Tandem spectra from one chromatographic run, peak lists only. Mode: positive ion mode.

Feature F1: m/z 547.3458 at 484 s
strong (>30%): 547.3453
weak (<5%): 308.2648 307.2632 284.2670 283.2630

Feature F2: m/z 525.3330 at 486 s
strong (>30%): 525.3320 523.3607
weak (<5%): 283.2640

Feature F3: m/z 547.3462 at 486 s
strong (>30%): 547.3458
weak (<5%): 545.3943 545.3355 479.3306 283.2653 226.9500 216.9192

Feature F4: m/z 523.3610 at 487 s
strong (>30%): 523.3599
medium (5-30%): 283.2655
weak (<5%): 521.3045 333.1878 284.2711 262.9176 243.1160 128.9553 89.0596

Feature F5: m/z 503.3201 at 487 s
strong (>30%): 503.3188
weak (<5%): 284.2665 283.2633

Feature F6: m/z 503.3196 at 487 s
strong (>30%): 503.3188
weak (<5%): 501.3770 284.2671 283.2628

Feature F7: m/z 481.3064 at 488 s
strong (>30%): 481.3055
medium (5-30%): 479.3339 283.2632
weak (<5%): 284.2680

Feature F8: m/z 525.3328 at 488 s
strong (>30%): 525.3312 523.3616
medium (5-30%): 283.2608 200.9538

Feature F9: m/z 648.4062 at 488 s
strong (>30%): 648.4052
weak (<5%): 646.3835 645.3979 613.8705 311.2863 309.2800 307.2622 216.9251 200.9524 174.9505 158.9637 89.0581

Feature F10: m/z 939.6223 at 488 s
strong (>30%): 939.6226
weak (<5%): 283.2622

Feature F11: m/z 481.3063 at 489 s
strong (>30%): 481.3056
medium (5-30%): 479.3386
weak (<5%): 284.2651 283.2628

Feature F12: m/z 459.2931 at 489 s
strong (>30%): 459.2936
medium (5-30%): 283.2637
weak (<5%): 457.3615 284.2704 133.0853 128.9545

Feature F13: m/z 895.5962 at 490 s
strong (>30%): 895.5961

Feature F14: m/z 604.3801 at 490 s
strong (>30%): 604.3788
weak (<5%): 309.2787 200.9513

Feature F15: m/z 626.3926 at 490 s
strong (>30%): 626.3923 623.0302
medium (5-30%): 624.0348 560.8537 560.3549 541.0068 309.2810
weak (<5%): 623.3909 591.3735 559.0197 542.0095 540.0016 478.9951 456.9898 393.9689 329.9585 226.9550 216.9210

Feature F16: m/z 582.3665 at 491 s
strong (>30%): 582.3659
weak (<5%): 309.2777

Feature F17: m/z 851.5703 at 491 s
strong (>30%): 851.5705

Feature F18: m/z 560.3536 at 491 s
strong (>30%): 560.3528
weak (<5%): 310.2820 309.2787

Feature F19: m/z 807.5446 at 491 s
strong (>30%): 807.5437

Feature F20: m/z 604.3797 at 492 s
strong (>30%): 604.3784 538.8403 538.3404
medium (5-30%): 602.3615 601.3868 583.3417 583.0211 539.3480 311.2957 307.2643 226.9539 216.9212 200.9539 133.0851

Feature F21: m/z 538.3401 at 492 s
strong (>30%): 538.3400
weak (<5%): 310.2832 309.2800

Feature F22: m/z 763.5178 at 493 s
strong (>30%): 763.5180

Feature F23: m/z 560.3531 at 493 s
strong (>30%): 560.3525
weak (<5%): 310.2838 309.2796

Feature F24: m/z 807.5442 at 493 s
strong (>30%): 807.5437
weak (<5%): 805.5386 804.0092 774.9901 336.9291 307.2687 226.9491 216.9218 200.9524 158.9648

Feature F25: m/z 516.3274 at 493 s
strong (>30%): 516.3265
weak (<5%): 310.2817 309.2784

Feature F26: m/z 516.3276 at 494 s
strong (>30%): 516.3274
weak (<5%): 310.2818 309.2784

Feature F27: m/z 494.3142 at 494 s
strong (>30%): 494.3136
weak (<5%): 310.2828 309.2792

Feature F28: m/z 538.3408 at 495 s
strong (>30%): 538.3400
medium (5-30%): 200.9515
weak (<5%): 472.2995 309.2848 256.2647 64.9793

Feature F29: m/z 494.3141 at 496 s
strong (>30%): 494.3132
weak (<5%): 310.2844 309.2769

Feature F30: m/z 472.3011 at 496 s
strong (>30%): 472.3005
medium (5-30%): 309.2789
weak (<5%): 469.8015 469.2921 310.2855 200.9522 195.1004 133.0875 89.0618

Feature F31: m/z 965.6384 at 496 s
strong (>30%): 965.6384
weak (<5%): 963.6134 226.9520

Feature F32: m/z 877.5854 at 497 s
strong (>30%): 877.5859

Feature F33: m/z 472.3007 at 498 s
strong (>30%): 472.3008
medium (5-30%): 200.9532

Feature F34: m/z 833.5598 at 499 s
strong (>30%): 833.5598

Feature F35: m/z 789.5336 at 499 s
strong (>30%): 789.5336

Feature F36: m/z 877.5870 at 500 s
strong (>30%): 877.5864
weak (<5%): 876.0389 875.5431 874.5570 873.5729 857.1979 856.8679 813.5391 790.5256 789.5372 747.5135 746.5024 745.5084 411.1908 336.9303 307.2634 226.9503 200.9512

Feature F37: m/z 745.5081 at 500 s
strong (>30%): 745.5081

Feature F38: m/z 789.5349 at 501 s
strong (>30%): 789.5344
weak (<5%): 787.4906

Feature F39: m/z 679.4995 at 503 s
strong (>30%): 309.2794
medium (5-30%): 642.4041 310.2831 200.9524
weak (<5%): 677.9289 677.4287 676.4309 676.0862 336.9316 311.2908 158.9631 133.0850 89.0608

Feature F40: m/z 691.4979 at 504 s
strong (>30%): 691.4981
medium (5-30%): 688.4744 226.9516
weak (<5%): 689.9578 689.4820 688.9229 688.4142 673.0678 309.2810 308.2654 307.2615 216.9243 200.9524 158.9649 143.1066 90.9760

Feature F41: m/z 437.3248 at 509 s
strong (>30%): 437.3235 435.3093
weak (<5%): 128.9517

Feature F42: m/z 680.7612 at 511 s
strong (>30%): 680.7605
medium (5-30%): 678.9111 678.4092 678.1663 677.4581 311.2922 307.2685 226.9495 216.9244 200.9531
weak (<5%): 677.4166 637.4114 128.9506

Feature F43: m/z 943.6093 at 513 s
strong (>30%): 943.6107
medium (5-30%): 307.2646 226.9542
weak (<5%): 941.5974 940.5920 940.2425 308.2657 216.9236 200.9516 177.1114 158.9633 133.0882 90.9740

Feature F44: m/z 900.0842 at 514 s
strong (>30%): 900.0827
medium (5-30%): 307.2628 226.9526
weak (<5%): 898.5553 897.5222 896.5492 857.5431 842.5275 488.8965 420.9058 352.9205 352.8954 308.2659 216.9232 200.9497 158.9651 90.9751

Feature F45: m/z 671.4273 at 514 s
strong (>30%): 671.4285
medium (5-30%): 651.4086 311.2912 200.9515
weak (<5%): 669.7530 669.4537 669.4052 668.4410 667.9096 651.7448 226.9509 190.9241 158.9655

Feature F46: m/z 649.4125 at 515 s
strong (>30%): 649.4147
medium (5-30%): 615.4237
weak (<5%): 647.4039 646.4586 646.4053 645.9013 637.4061 311.2959 226.9523 200.9546 90.9757

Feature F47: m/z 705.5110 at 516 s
strong (>30%): 705.5111
medium (5-30%): 226.9514
weak (<5%): 703.4783 703.4326 702.4846 671.4291 670.4138 368.8856 227.2056 158.9606

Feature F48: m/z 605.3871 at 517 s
strong (>30%): 605.3875
weak (<5%): 602.6951 602.3700 602.0382 336.9249 312.2959 311.2951 216.9235 200.9531

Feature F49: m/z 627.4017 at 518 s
strong (>30%): 627.4028 624.0312
medium (5-30%): 625.0410 624.4003 623.8882 542.0169 311.2917 294.8683 226.9508 216.9229 158.9633 128.9581

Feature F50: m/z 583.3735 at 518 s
strong (>30%): 583.3729
weak (<5%): 312.2958 311.2936

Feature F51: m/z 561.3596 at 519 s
strong (>30%): 561.3601
weak (<5%): 559.5168 559.1246 311.2947

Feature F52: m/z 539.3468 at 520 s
strong (>30%): 539.3466
weak (<5%): 397.2112 312.3002 311.2953 200.9514

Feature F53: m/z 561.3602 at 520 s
strong (>30%): 561.3599
weak (<5%): 559.5102 559.3576 559.1274 311.2968 242.8463 226.9504 218.9195 158.9630 90.9775

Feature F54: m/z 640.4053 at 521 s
strong (>30%): 640.4063
medium (5-30%): 283.2657
weak (<5%): 637.8905 637.4596 637.4001 539.3560 311.2951 190.9211 158.9609 128.9507

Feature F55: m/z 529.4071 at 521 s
strong (>30%): 529.4081
medium (5-30%): 312.2997 311.2966
weak (<5%): 216.9267 200.9503 190.9195

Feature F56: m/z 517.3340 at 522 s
strong (>30%): 517.3339
weak (<5%): 312.2959 311.2948 184.8887 89.0587

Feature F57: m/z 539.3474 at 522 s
strong (>30%): 539.3452
medium (5-30%): 200.9511
weak (<5%): 312.2976 311.2932 282.2808 184.8869 140.0675

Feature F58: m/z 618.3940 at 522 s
strong (>30%): 618.3926 540.0048
medium (5-30%): 558.0152 477.9888 475.9921 455.9908 415.9737 413.9727 393.9688 331.9546
weak (<5%): 541.0071 353.9602 351.9597 329.9598 311.9456 289.9397 247.9334 226.9507

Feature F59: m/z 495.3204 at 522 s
strong (>30%): 495.3196
weak (<5%): 312.2964 311.2953 242.8437 226.9497 184.8905 158.9625 90.9754

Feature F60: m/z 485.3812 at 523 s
strong (>30%): 485.3788 311.2930
medium (5-30%): 483.3721 312.2975 283.2638 228.2333 226.9515 216.9223 158.9617
weak (<5%): 483.2655 246.2382 81.0686

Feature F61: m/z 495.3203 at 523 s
strong (>30%): 495.3181
weak (<5%): 312.2945 311.2906 310.8347 226.9469 184.8881 158.9636 128.9545 90.9753

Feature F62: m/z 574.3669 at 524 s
strong (>30%): 574.3661
weak (<5%): 338.3167 337.3138

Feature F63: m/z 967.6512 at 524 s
strong (>30%): 967.6521
weak (<5%): 966.1115 965.7413 965.6257 965.0830 964.6080 964.0938 556.8714 488.8832 420.8857 378.9119 362.9254 354.8893 352.9170 311.2946 226.9515 158.9626

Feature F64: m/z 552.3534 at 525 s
strong (>30%): 552.3529
weak (<5%): 550.6262 338.3149 337.3122 184.8883

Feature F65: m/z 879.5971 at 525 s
strong (>30%): 879.5978
weak (<5%): 877.5796

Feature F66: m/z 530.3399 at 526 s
strong (>30%): 530.3400
weak (<5%): 337.3087 200.9526 64.9788

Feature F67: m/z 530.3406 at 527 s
strong (>30%): 530.3395
weak (<5%): 226.9488 200.9487 158.9658 82.9436

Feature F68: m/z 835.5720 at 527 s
strong (>30%): 835.5717
weak (<5%): 833.5580 226.9512

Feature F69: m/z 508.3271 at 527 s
strong (>30%): 508.3261
weak (<5%): 371.1701 338.3064

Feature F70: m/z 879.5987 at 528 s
strong (>30%): 879.5966
medium (5-30%): 877.5750 876.5567 837.8477 404.9055 226.9500 200.9533 158.9635
weak (<5%): 857.1876 853.1827 838.5126 782.1266 336.9215 227.2003 218.9206 216.9205

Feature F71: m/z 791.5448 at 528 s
strong (>30%): 791.5450
medium (5-30%): 789.5299

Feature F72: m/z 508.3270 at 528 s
strong (>30%): 508.3249
medium (5-30%): 216.9206 184.8866

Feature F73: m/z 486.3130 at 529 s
strong (>30%): 486.3129
medium (5-30%): 484.4742 226.9493 216.9254 158.9623 90.9764

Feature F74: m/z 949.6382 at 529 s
strong (>30%): 949.6385
weak (<5%): 947.6194 336.9249 226.9532 200.9512

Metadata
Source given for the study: Marine Sediment
MS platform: impact
Study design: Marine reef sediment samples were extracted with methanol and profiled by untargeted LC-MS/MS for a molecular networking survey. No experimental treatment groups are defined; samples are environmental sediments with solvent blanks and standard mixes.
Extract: 50% methanol
Material: marine reef sediment
Method: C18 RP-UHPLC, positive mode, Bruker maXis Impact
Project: SEED Sediment Samples Dec 2018
